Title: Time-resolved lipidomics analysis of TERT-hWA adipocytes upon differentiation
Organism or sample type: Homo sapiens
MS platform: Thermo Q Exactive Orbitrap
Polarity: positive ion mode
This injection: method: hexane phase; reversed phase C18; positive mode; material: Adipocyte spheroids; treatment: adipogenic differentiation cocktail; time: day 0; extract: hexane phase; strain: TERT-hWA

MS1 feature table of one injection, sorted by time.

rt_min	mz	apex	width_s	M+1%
18.02	279.1209	4.3e4	64	-
18.06	984.7438	1.7e5	13	68
18.06	301.1632	4.5e4	61	-
18.06	426.8424	4.1e4	32	-
18.06	318.2280	3.7e4	19	-
18.11	375.2143	4.8e4	88	-
18.11	289.1415	4.2e4	69	-
18.15	325.1995	6.3e4	361	-
18.15	408.3325	4.1e4	13	-
18.15	337.1626	4.1e4	13	-
18.20	431.2386	5.1e4	90	-
18.20	321.2058	4.5e4	66	-
18.20	761.8245	4.0e4	40	-
18.20	353.1941	3.9e4	13	-
18.24	288.2172	6.9e4	551	-
18.24	397.1840	5.1e4	189	-
18.24	803.5446	4.4e4	51	-
18.24	315.1498	4.2e4	35	-
18.28	604.7908	4.9e4	58	-
18.28	271.2271	4.5e4	74	-
18.33	427.2461	5.7e4	159	-
18.33	350.2180	4.3e4	27	-
18.37	385.2355	7.9e4	366	-
18.37	335.1748	6.5e4	358	-
18.37	271.0331	6.5e4	194	-
18.37	693.8372	5.1e4	64	-
18.37	888.7673	4.1e4	16	-
18.42	987.6851	1.5e5	27	-
18.42	571.4364	5.8e4	194	-
18.42	421.8891	5.0e4	77	-
18.42	385.2927	4.2e4	72	-
18.42	267.2321	4.1e4	19	-
18.42	448.3509	4.0e4	40	-
18.46	438.3491	5.0e4	35	-
18.46	305.2522	4.9e4	82	-
18.46	672.7784	4.3e4	21	-
18.46	399.2002	4.0e4	61	-
18.46	703.8673	3.7e4	24	-
18.51	896.7988	1.1e5	725	-
18.51	1010.7609	6.9e4	19	-
18.51	352.2336	5.0e4	176	-
18.51	1004.6622	4.7e4	16	-
18.51	277.1779	4.6e4	114	-
18.51	298.2459	3.8e4	27	-
18.51	536.8784	3.8e4	21	-
18.51	371.8851	3.5e4	21	-
18.55	388.2547	6.8e4	559	-
18.55	269.0745	5.3e4	191	-
18.55	255.1212	5.0e4	120	-
18.55	368.4255	3.7e4	21	-
18.59	389.3464	4.6e4	254	-
18.59	613.1843	3.8e4	16	-
18.64	300.2539	5.5e4	43	-
18.64	346.0322	4.6e4	61	-
18.68	538.8004	5.5e4	266	-
18.68	855.8290	3.9e4	43	-
18.73	740.6773	4.7e4	13	-
18.73	432.9190	4.0e4	43	-
18.77	327.3820	4.6e4	11	-
18.77	601.4727	4.5e4	56	-
18.82	604.7907	5.1e4	61	-
18.82	495.8346	4.6e4	117	-
18.82	337.1626	4.6e4	43	-
18.82	289.1777	4.0e4	29	-
18.82	252.0507	3.7e4	13	-
18.86	319.2846	5.4e4	176	-
18.86	258.2069	4.6e4	27	-
18.86	338.2321	4.2e4	48	-
18.86	336.2384	3.9e4	74	-
18.90	276.1809	5.3e4	165	-
18.90	368.2925	4.8e4	64	-
18.95	1003.6593	1.7e5	16	68
18.95	1010.7611	1.0e5	11	76
18.95	344.0350	4.5e4	21	-
18.95	625.8500	4.4e4	43	-
18.99	383.1688	6.3e4	136	-
18.99	265.1050	4.9e4	53	-
18.99	556.9444	4.7e4	29	-
19.04	283.1156	6.3e4	358	-
19.04	538.1464	4.1e4	24	-
19.08	300.1810	5.0e4	154	-
19.08	381.3412	4.5e4	72	-
19.08	351.1784	4.1e4	61	-
19.08	555.1772	4.0e4	16	-
19.13	1156.8342	7.5e4	13	-
19.13	1032.7740	5.5e4	265	-
19.13	326.2543	4.8e4	66	-
19.13	408.3324	3.6e4	32	-
19.17	959.7473	1.8e5	13	67
19.17	975.7213	1.5e5	13	71
19.17	379.2529	4.8e4	19	-
19.17	252.2173	4.6e4	80	-
19.17	420.2601	4.4e4	88	-
19.22	258.1705	5.6e4	117	-
19.26	378.9008	9.6e4	1139	-
19.26	693.8371	4.5e4	56	-
19.26	273.1391	4.3e4	24	-
19.26	318.2279	3.9e4	29	-
19.30	1149.7325	1.9e5	16	86
19.30	293.1363	6.1e4	199	-
